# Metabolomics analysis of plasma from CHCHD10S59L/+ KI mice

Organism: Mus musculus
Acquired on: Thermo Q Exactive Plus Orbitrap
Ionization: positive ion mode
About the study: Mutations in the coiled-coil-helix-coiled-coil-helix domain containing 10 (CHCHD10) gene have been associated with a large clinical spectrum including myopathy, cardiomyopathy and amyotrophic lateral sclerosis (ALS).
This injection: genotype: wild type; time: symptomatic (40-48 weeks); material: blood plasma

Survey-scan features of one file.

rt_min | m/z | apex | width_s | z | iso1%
9.65 | 537.376 | 3.2e5 | 6 | - | -
9.65 | 524.067 | 2.6e5 | 3 | - | -
9.65 | 327.009 | 2.7e5 | 10 | - | -
9.65 | 677.424 | 4.5e5 | 4 | - | -
9.65 | 155.107 | 3.0e5 | 5 | - | -
9.66 | 506.362 | 1.5e6 | 3 | - | -
9.66 | 566.323 | 1.2e6 | 4 | 1 | 36
9.66 | 204.087 | 3.6e5 | 2 | - | -
9.66 | 61.041 | 6.7e5 | 5 | - | -
9.67 | 524.686 | 6.8e5 | 4 | - | -
9.67 | 524.050 | 6.1e5 | 3 | - | -
9.67 | 550.826 | 6.1e5 | 2 | 2 | 56
9.67 | 666.428 | 3.1e5 | 3 | - | -
9.67 | 560.814 | 3.0e5 | 2 | - | -
9.67 | 623.290 | 8.5e5 | 4 | 1 | 33
9.67 | 564.329 | 4.1e5 | 3 | - | -
9.67 | 583.301 | 3.8e5 | 4 | - | -
9.67 | 561.819 | 3.4e5 | 3 | - | -
9.67 | 139.988 | 3.3e5 | 9 | - | -
9.67 | 552.333 | 2.6e5 | 3 | - | -
9.68 | 807.025 | 5.5e5 | 3 | - | -
9.68 | 149.024 | 5.0e5 | 8 | - | -
9.68 | 627.473 | 3.7e5 | 2 | - | -
9.68 | 862.576 | 3.5e5 | 3 | 2 | 141
9.68 | 600.891 | 4.8e5 | 2 | 2 | 77
9.68 | 611.880 | 3.3e5 | 1 | - | -
9.69 | 592.347 | 1.8e6 | 2 | 1 | 39
9.69 | 545.842 | 6.6e5 | 3 | - | -
9.69 | 507.367 | 4.8e5 | 3 | - | -
9.69 | 797.040 | 1.4e6 | 2 | 2 | 84
9.69 | 546.847 | 6.0e5 | 2 | - | -
9.69 | 796.534 | 7.7e5 | 2 | - | -
9.69 | 807.527 | 7.3e5 | 2 | 2 | 85
9.69 | 809.034 | 3.2e5 | 3 | - | -
9.70 | 568.362 | 1.1e6 | 2 | 1 | 28
9.70 | 303.193 | 5.3e5 | 3 | - | -
9.70 | 584.312 | 4.1e5 | 2 | 1 | 47
9.70 | 112.007 | 2.6e5 | 6 | - | -
9.70 | 141.066 | 8.6e5 | 6 | - | -
9.70 | 223.989 | 4.9e5 | 8 | - | -
9.70 | 584.335 | 4.0e5 | 1 | - | -
9.70 | 123.041 | 3.4e5 | 5 | - | -
9.70 | 194.060 | 3.1e5 | 5 | - | -
9.70 | 169.978 | 2.8e5 | 6 | - | -
9.71 | 303.885 | 3.7e5 | 2 | - | -
9.71 | 152.039 | 3.7e5 | 7 | - | -
9.71 | 549.818 | 2.9e5 | 2 | 2 | 58
9.71 | 122.097 | 1.9e6 | 19 | - | -
9.71 | 111.056 | 2.5e5 | 7 | - | -
9.72 | 534.346 | 1.6e6 | 4 | 2 | 60
9.72 | 128.020 | 1.2e6 | 8 | - | -
9.72 | 88.076 | 1.1e6 | 5 | - | -
9.72 | 482.325 | 9.2e5 | 3 | 1 | 24
9.72 | 806.519 | 3.3e5 | 2 | - | -
9.72 | 653.427 | 3.2e5 | 3 | - | -
9.72 | 265.016 | 2.8e5 | 5 | - | -
9.72 | 795.022 | 9.3e5 | 4 | 2 | 75
9.72 | 170.118 | 3.9e5 | 7 | - | -
9.73 | 590.332 | 1.9e6 | 4 | - | -
9.73 | 169.046 | 9.1e5 | 8 | 1 | 15
9.73 | 152.036 | 9.0e5 | 8 | 1 | 15
9.73 | 504.346 | 7.3e5 | 3 | - | -
9.73 | 621.274 | 7.2e5 | 4 | - | -
9.73 | 522.045 | 4.8e5 | 3 | - | -
9.73 | 549.314 | 4.2e5 | 2 | - | -
9.73 | 497.160 | 3.8e5 | 5 | - | -
9.73 | 325.249 | 3.1e5 | 3 | - | -
9.73 | 124.087 | 3.0e5 | 7 | - | -
9.73 | 611.244 | 3.0e5 | 3 | - | -
9.73 | 548.812 | 2.9e5 | 3 | - | -
9.73 | 186.957 | 2.6e5 | 8 | - | -
9.73 | 110.009 | 1.3e6 | 10 | - | -
9.73 | 544.831 | 4.6e5 | 4 | - | -
9.73 | 130.017 | 2.8e5 | 5 | - | -
9.73 | 806.013 | 2.7e5 | 4 | - | -
9.74 | 505.351 | 3.5e5 | 3 | 1 | 29
9.75 | 192.062 | 1.4e6 | 7 | 1 | 15
9.75 | 794.017 | 1.3e6 | 3 | 2 | 113
9.75 | 153.033 | 9.9e5 | 8 | 1 | 6
9.75 | 591.334 | 7.5e5 | 4 | - | -
9.75 | 522.676 | 4.1e5 | 3 | 1 | 30
9.75 | 592.328 | 2.8e5 | 4 | - | -
9.75 | 88.076 | 1.2e6 | 3 | 1 | 6
9.75 | 148.080 | 3.8e5 | 1 | - | -
9.75 | 184.986 | 2.9e5 | 9 | - | -
9.76 | 83.061 | 1.6e6 | 5 | - | -
9.76 | 242.000 | 2.6e5 | 5 | - | -
9.77 | 123.041 | 2.8e5 | 3 | - | -
9.77 | 345.702 | 5.2e5 | 2 | 2 | 40
9.77 | 690.397 | 3.5e5 | 2 | 1 | 61
9.77 | 788.016 | 2.5e5 | 3 | 2 | 120
9.78 | 538.424 | 8.2e5 | 3 | 1 | 31
9.78 | 527.341 | 7.6e5 | 2 | 2 | 55
9.78 | 548.312 | 7.5e5 | 3 | - | -
9.78 | 793.004 | 2.6e5 | 4 | 2 | 97
9.79 | 532.331 | 1.2e6 | 5 | 2 | 53
9.79 | 315.116 | 1.4e6 | 3 | 1 | 16
9.79 | 88.076 | 1.3e6 | 2 | - | -
9.79 | 169.059 | 1.1e6 | 3 | - | -
9.79 | 185.033 | 4.1e5 | 3 | - | -
